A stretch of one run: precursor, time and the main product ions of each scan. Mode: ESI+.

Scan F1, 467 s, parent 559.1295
MZ: 559.1302 223.0435 301.0460 357.0598 356.0555 358.0615 227.0211 224.0506 343.1901 557.4193 95.0528 225.0273 492.3752 495.3597 285.0028 355.0552 133.0735 299.0503 268.9752 226.0244 294.3065 302.0504 215.1562 226.9355 491.2162 556.4805
I: 999 24 22 21 16 14 12 12 11 11 10 10 9 9 8 8 8 8 8 7 7 7 7 7 7 7

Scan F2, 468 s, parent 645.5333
MZ: 502.4955 520.5062 264.2527 522.5190 521.5089 280.2489 503.4973 500.4800 518.4908 262.2391 523.5248 265.2567 519.4957 643.4346 504.5042 642.4144 501.4839 256.2477 281.2507 109.0701 451.2491 135.0891 121.0725 628.5264 126.0028
I: 999 912 848 588 410 385 357 292 270 198 167 147 96 88 80 76 70 69 55 54 53 47 45 44 43

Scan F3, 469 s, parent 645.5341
MZ: 502.4950 520.5060 264.2523 522.5209 521.5081 503.4998 280.2489 500.4796 518.4890 523.5226 265.2574 643.4316 262.2367 519.4982 501.4861 504.5079 627.5214 355.1800 281.2509 642.4247 256.2495 263.2393 357.1903 341.1970 109.0692 326.2032
I: 999 934 836 666 467 382 359 305 255 191 185 146 138 104 92 71 69 68 66 62 55 52 49 46 44 41

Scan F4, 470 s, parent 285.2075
MZ: 171.0949 107.0534 227.1580 145.0741 133.0738 159.0908 143.0579 157.0746 285.2050 95.0515 169.0760 121.0702 211.1296 119.0564 175.0871 135.0889 105.0374 93.0367 185.1104 163.0874 131.0575 173.1050 183.0944 199.1272 109.0691 147.0909 197.1155 81.0329
I: 999 907 807 801 769 724 700 676 648 638 580 577 561 537 528 513 508 507 502 475 462 433 431 415 400 382 374 371

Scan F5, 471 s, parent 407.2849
MZ: 98.9510 154.9843 339.2105 321.1999 360.3127 357.2182 340.2110 143.0589 362.3113 239.1618 159.0957 173.0770
I: 999 859 141 89 74 54 47 46 46 44 43 42

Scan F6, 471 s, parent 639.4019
MZ: 338.1750 639.4015 325.2020 339.1826 324.1938 340.1843 500.4791 262.2368 518.4896 323.1875 326.2038 186.0433 637.4084 280.2521 355.1786
I: 999 747 540 511 475 182 179 112 93 82 78 65 58 50 41

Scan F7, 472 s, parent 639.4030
MZ: 338.1739 339.1802 639.4012 324.1944 325.1990 500.4772 340.1841 518.4902 262.2370 323.1876 326.2043 357.1920 341.1893 280.2489
I: 999 607 425 233 197 129 118 114 91 90 65 64 51 41

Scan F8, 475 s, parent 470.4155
MZ: 470.4160 84.9928 429.2704 411.3415 327.3149 98.9503 144.0753 361.2592 184.0475 154.9842 165.0675 309.3037 71.0470 413.3471 179.1188 412.3445
I: 999 452 98 75 60 59 56 36 34 34 33 28 27 27 25 24

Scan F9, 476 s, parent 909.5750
MZ: 909.5755 459.3027 501.2440 849.5569 906.5287 460.3072 473.2478 851.5533 907.5375 850.5600 905.5242 184.0522 104.0746 390.0224 461.3100 502.2464 852.5666 441.2203 413.2232 445.2643 431.3098 906.6216 432.3116 207.9764 132.0720 891.5657 282.9572 474.2541
I: 999 170 76 75 72 67 54 49 36 33 28 25 22 20 18 17 16 12 11 11 10 10 10 9 8 8 8 8

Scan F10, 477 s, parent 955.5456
MZ: 955.5450 679.3317 680.3347 793.4930 681.3370 517.2747 347.0858 348.1426 794.4917 184.0510
I: 999 108 34 17 12 7 6 5 5 5

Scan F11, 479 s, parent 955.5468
MZ: 955.5451 679.3334 680.3347 653.3162 793.4892 654.3224 184.0498 390.0203 333.2321 347.0875 705.3481 517.2785 938.6163 681.3278 794.4922 953.5128 639.4031
I: 999 85 29 25 18 11 8 8 8 7 7 7 7 7 6 5 5

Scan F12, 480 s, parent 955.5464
MZ: 955.5457 653.3154 705.3466 654.3176 793.4874 794.4961 706.3533 347.0854 184.0507 405.1284 679.3390
I: 999 82 28 25 16 11 8 8 7 6 6

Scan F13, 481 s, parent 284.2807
MZ: 284.2811 159.0904 145.0743 171.0928 119.0564 107.0541 133.0731 143.0591 131.0569 147.0906 157.0748 211.1274 105.0378 227.1618 197.1089 121.0719 175.0898 93.0344 163.0871 169.0785 185.1070 155.0591 240.2501 225.1441 81.0334 156.0673 129.0407 149.1059
I: 999 286 263 263 222 217 214 201 185 168 152 151 147 137 131 130 126 123 118 114 93 87 81 79 76 74 74 70

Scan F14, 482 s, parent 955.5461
MZ: 955.5446 653.3174 359.2487 705.3387 654.3163 938.6122 679.3342 542.3496 184.0496 793.4940 331.2165 595.2324 451.2435 794.4954 953.5561 655.3218 390.0240 560.3572 145.0209 201.1498 147.0907 283.0071 518.4892 641.4238 131.0580 818.6118 128.1124 339.1833
I: 999 68 36 35 31 27 27 24 22 18 18 16 14 14 14 14 14 13 13 13 12 12 12 11 11 11 11 11

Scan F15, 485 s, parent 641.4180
MZ: 641.4177 502.4955 520.5060 264.2535 500.4799 518.4902 280.2493 262.2375 357.1931 639.4122 338.1738 339.1797 638.4104 325.2042 534.1701 355.1820 521.5077 501.4794 324.1937 503.5008 95.0533 639.1757 163.0882 535.1696 341.1976 147.0929 107.0535 121.0706
I: 999 336 309 251 170 154 127 116 115 103 103 83 67 60 51 51 45 44 43 37 34 29 27 26 26 22 22 22

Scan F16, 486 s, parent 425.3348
MZ: 191.0844 173.0719 175.0892 407.3206 241.1392 367.1779 213.1055 215.1201 159.0918 425.3378 174.0789 201.1090 171.0947 129.0410 214.1098 109.0680 135.0892 187.0883 161.0794 185.1028 145.0733 160.0643 227.1263 147.0521 147.0890 199.0875 133.0726 287.0846
I: 999 965 314 243 132 128 119 108 107 107 99 95 91 87 82 77 76 66 65 65 62 62 62 57 57 57 54 49

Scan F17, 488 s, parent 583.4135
MZ: 157.0758 119.0554 209.1120 171.0927 183.0939 145.0742 195.0954 143.0585 173.1093 197.1118 169.0766 147.0897 185.1098 207.0970 221.1148 199.1281 93.0359 133.0716 283.1927 121.0716 275.1644 211.1279 249.1478 159.0912 107.0539 109.0697 221.1319 191.1211
I: 999 902 809 759 712 709 651 638 600 588 565 547 536 508 486 450 433 429 422 420 418 413 409 401 388 387 384 375

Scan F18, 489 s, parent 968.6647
MZ: 968.6647 544.3612 562.3688 545.3665 314.0886 104.0740 563.3730 546.3655 132.0735 184.0528
I: 999 670 260 220 104 89 75 52 38 28

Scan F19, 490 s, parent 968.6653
MZ: 968.6657 544.3610 545.3634 562.3729 314.0874 563.3692 104.0747 132.0743 546.3656
I: 999 566 230 204 86 70 59 40 38

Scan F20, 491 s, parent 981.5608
MZ: 981.5612 679.3334 705.3427 680.3357 706.3560 819.5085 333.2311 184.0488 517.2742 978.5722 334.2329
I: 999 61 26 23 12 8 8 7 6 6 5

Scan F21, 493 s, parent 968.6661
MZ: 968.6649 544.3628 545.3658 562.3723 314.0854 104.0751 563.3784 132.0736 184.0510 546.3755
I: 999 664 218 190 93 90 73 40 36 36

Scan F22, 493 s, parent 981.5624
MZ: 981.5614 679.3318 680.3335 705.3471 819.5114 706.3498 333.2385 517.2773 184.0517 681.3415 707.3549 820.5085
I: 999 90 38 31 15 14 10 9 7 6 6 6

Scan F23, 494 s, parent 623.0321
MZ: 623.0320 540.0035 477.9848 558.0136 393.9622 475.9878 455.9812 413.9697 415.9651 541.0048 331.9423 351.9488 457.9785 289.9286 353.9453
I: 999 818 309 283 190 165 154 104 103 91 76 67 57 40 40

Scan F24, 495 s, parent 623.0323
MZ: 623.0315 540.0027 477.9844 558.0148 393.9632 475.9868 455.9799 415.9640 413.9687 541.0050 331.9430 351.9509 289.9296 457.9819 269.9221
I: 999 758 316 253 170 148 132 100 93 93 66 46 42 41 40

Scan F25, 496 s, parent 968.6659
MZ: 968.6656 544.3622 562.3712 545.3647 104.0753 314.0854 563.3754 132.0731 184.0528
I: 999 682 225 190 100 82 55 40 39

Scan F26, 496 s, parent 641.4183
MZ: 502.4967 520.5043 264.2534 641.4223 500.4784 518.4890 262.2374 280.2518 357.1937 519.4903 639.1889 325.2051 638.1877 503.5021 639.4313 355.1834 501.4813 341.1965 521.5076 221.1347 498.1930 563.1678 339.1827 497.1884 211.1261 338.1720 562.1704 526.1908
I: 999 994 882 843 641 611 437 355 293 238 237 177 145 145 142 140 139 136 116 108 95 95 95 91 90 88 86 81

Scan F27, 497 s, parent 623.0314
MZ: 623.0312 540.0025 558.0143 477.9854 393.9630 475.9887 455.9820 415.9657 413.9707 541.0087 331.9431 289.9296 457.9795 351.9504 291.9255 353.9450 559.0190 274.9160
I: 999 762 295 290 188 167 150 109 107 93 88 59 54 53 40 40 40 38

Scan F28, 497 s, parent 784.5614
MZ: 280.2489 781.4688 184.0509 782.4669 273.2070 281.2530 552.4787 586.4811 289.2031 271.1907 263.2206 288.2170 570.4815 147.0542 568.4696 569.4749 138.0627 145.0739 290.2118 133.0731 272.2197 388.3118 255.1953 143.0576 131.0563 245.2087 553.4837 119.0542
I: 999 875 693 511 325 293 283 259 232 211 180 159 143 141 136 136 129 107 105 102 101 92 91 90 89 86 83 80

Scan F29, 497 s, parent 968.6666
MZ: 968.6653 544.3630 562.3736 545.3632 314.0887 563.3806 104.0744 132.0724 546.3605
I: 999 719 237 213 95 74 74 50 47

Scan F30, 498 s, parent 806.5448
MZ: 184.0505 806.5429 638.3928 667.6054 416.3071 203.0324 201.0146 312.1046 803.6241 157.0209 668.6120 202.0231 313.1138 430.3249 346.2584 580.3394 185.0203 804.4882 802.6184 185.0592 803.5199 804.6047 609.3832 417.3130 639.3889 804.6849 347.2673 788.5368
I: 999 614 227 203 191 178 152 136 111 98 97 96 95 86 84 80 65 65 63 62 57 52 47 45 43 43 42 42

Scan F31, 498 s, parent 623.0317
MZ: 623.0323 540.0040 477.9850 558.0145 393.9626 475.9891 455.9814 415.9658 413.9695 541.0062 331.9436 351.9486 289.9292 457.9762 269.9203 478.9809 125.9615
I: 999 898 341 294 212 170 166 124 123 90 89 69 58 53 43 42 42

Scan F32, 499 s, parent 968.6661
MZ: 968.6655 544.3608 545.3652 562.3708 314.0899 563.3735 104.0732 184.0491 132.0746 546.3719 315.0942
I: 999 639 244 217 84 78 73 38 33 32 27

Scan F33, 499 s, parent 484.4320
MZ: 484.4322 84.9932 425.3566 144.0736 426.3575 481.5529 128.1132 97.0681 481.3605 85.9965 95.0541 323.3198 184.0470
I: 999 493 174 101 63 44 36 26 25 25 24 21 20

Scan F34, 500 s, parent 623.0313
MZ: 623.0317 540.0042 477.9846 558.0142 393.9631 455.9824 475.9889 413.9698 541.0071 415.9659 331.9421 351.9479 289.9316 457.9732
I: 999 733 295 257 148 131 131 104 103 99 69 56 43 34

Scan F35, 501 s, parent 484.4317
MZ: 484.4328 84.9931 425.3556 144.0753 426.3601 109.0706 481.5484 85.9971 145.0773
I: 999 538 156 119 42 34 34 26 24

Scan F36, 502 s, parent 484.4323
MZ: 484.4315 84.9930 425.3553 144.0747 426.3593 85.9974 109.0693
I: 999 717 106 76 67 32 31

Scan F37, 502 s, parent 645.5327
MZ: 520.5052 264.2526 502.4947 522.5199 503.4994 521.5096 518.4897 280.2481 643.4374 262.2368 500.4797 523.5266 388.1960 642.4162 265.2589 519.4935 501.4869 357.1944 281.2503 504.5042 390.1940 341.1982 389.2039 109.0701 263.2390 256.2462 282.2644 642.4974
I: 999 942 932 868 526 390 356 337 335 262 258 242 161 159 151 132 124 100 90 88 80 63 60 59 57 55 54 46

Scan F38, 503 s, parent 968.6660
MZ: 968.6649 544.3622 562.3724 545.3621 563.3710 104.0752 314.0890 132.0726 907.5442 184.0493 965.6644 669.3407 546.3676
I: 999 554 221 155 92 80 51 39 31 29 28 25 24

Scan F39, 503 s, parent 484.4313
MZ: 484.4304 84.9928 425.3538 144.0748 481.5537 481.3682 85.9963 270.2206
I: 999 723 169 56 53 38 31 30

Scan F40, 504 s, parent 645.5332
MZ: 520.5057 502.4953 522.5204 264.2534 643.4320 518.4882 521.5079 503.4984 280.2495 500.4777 523.5257 262.2372 388.1942 357.1920 519.4912 642.4280 504.5036 501.4834 265.2522 281.2523 390.1979 121.0716 256.2477 135.0887 341.1949 389.1949 95.0519 642.5286
I: 999 979 801 721 525 382 372 369 357 346 270 228 181 136 129 126 121 116 108 107 77 65 65 58 57 57 56 51

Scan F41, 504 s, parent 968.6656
MZ: 968.6661 544.3605 562.3712 545.3613 314.0874 104.0741 546.3676 132.0743 563.3799 184.0476 966.5997
I: 999 649 205 196 81 75 68 65 63 35 34

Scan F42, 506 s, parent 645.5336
MZ: 520.5059 502.4954 643.4338 522.5203 264.2533 521.5117 518.4903 500.4799 357.1934 503.4976 280.2486 262.2372 523.5248 265.2585 388.1949 642.4216 341.2010 504.5056 519.4972 327.2144 501.4843 325.2014 358.1961 256.2484 281.2523 263.2370 95.0533 313.1694
I: 999 948 936 830 730 466 401 397 373 327 287 277 265 197 161 149 129 126 123 115 97 87 80 72 70 70 64 62

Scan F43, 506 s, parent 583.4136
MZ: 157.0758 209.1123 171.0931 145.0740 119.0556 173.1084 183.0944 275.1647 197.1122 143.0583 195.0950 133.0726 221.1138 261.1474 107.0536 159.0927 169.0768 185.1097 131.0573 121.0714 207.0966 223.1293 235.1295 199.1265 249.1465 105.0372 283.1919 247.1314
I: 999 916 870 867 853 826 630 578 569 561 519 519 511 510 509 509 489 472 470 452 445 425 424 404 400 399 383 338

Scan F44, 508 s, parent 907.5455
MZ: 907.5465 659.3619 651.3019 660.3606 313.2626 652.3025 104.0736 745.4889 184.0508 851.5651 661.3669 390.0221 207.9776 314.2625 904.6747 305.1969
I: 999 77 22 18 14 14 12 11 9 8 7 7 6 6 6 5

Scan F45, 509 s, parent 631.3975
MZ: 355.1776 356.1805 631.3975 504.4729 486.4660 629.4396
I: 999 183 68 48 44 43

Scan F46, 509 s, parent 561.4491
MZ: 313.2615 231.1572 213.1428 314.2648 133.0726 305.1996 147.0911 121.0712 135.0887 145.0735 559.5124 95.0512 310.2982 203.1611 282.2672 171.0921 232.1608 257.2283 561.4476 189.1399 559.1257 109.0722 81.0331 83.0488 149.0715 239.2202 187.1247
I: 999 329 326 243 198 185 107 104 90 89 88 83 81 77 77 75 63 61 57 54 51 48 47 46 43 41 40

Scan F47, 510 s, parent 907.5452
MZ: 907.5449 659.3635 104.0743 184.0483 651.2969 767.4805 660.3748 851.5467 423.2129 745.4892 207.9765 652.2988 313.2630 852.5640 768.4755 328.1558 473.3070 311.2422 905.7501 904.7672 390.0296 361.2615 573.4135 489.2445 723.5751 605.4095 329.1667 86.0619
I: 999 75 36 35 33 24 23 21 20 16 16 15 13 13 13 12 12 10 10 10 10 9 9 9 9 9 8 8

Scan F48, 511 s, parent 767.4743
MZ: 184.0509 767.4738 491.2574 517.2759 185.0535
I: 999 595 80 78 53

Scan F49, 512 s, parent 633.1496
MZ: 633.1496 355.1780 223.0451 357.0588 355.0586 300.0466 631.4260 299.0507 321.1691 356.0633 373.0900 286.9934 177.0690 358.0612 331.1773 81.0344 284.9933 356.1797 313.1718 145.0768 361.0212 315.1828 161.1049 297.1700 283.0392 267.9847 184.0508 343.0041
I: 999 98 61 40 40 31 31 27 27 26 25 24 23 22 21 20 20 20 19 18 18 18 17 17 16 16 15 15

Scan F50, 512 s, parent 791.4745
MZ: 184.0511 791.4754 517.2707 515.2581 731.4996 789.5144 788.5734 732.5022 518.2780 516.2613 733.5092
I: 999 926 198 185 110 62 56 52 51 50 43

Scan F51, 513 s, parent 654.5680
MZ: 654.5665 339.2413 84.9936 248.1836 652.4685 230.1712 123.0851 144.0739 328.1578 340.2422 371.1711 145.0779 349.1903 652.5615 241.1256 339.1827 341.1950 133.0710 337.1673 239.2204 356.1854 163.0869 398.3208 356.2079 355.1781 384.1843 93.0365 219.1921
I: 999 167 144 90 81 53 41 40 38 37 36 32 30 30 26 24 24 22 22 22 21 20 20 20 19 18 18 17

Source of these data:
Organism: Sarcophyton glaucum
Acquired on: maXis
Strain: S. glaucum clade D
Extract: dichloromethane-methanol (1:1)
Method: C18 reverse phase, ESI positive, maXis
Latitude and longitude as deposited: 7.08 N, 134.26 E
Material: soft coral crude extract
Setting: Turtle Cove
Data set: Sarcophyton coral samples from Palau
Repository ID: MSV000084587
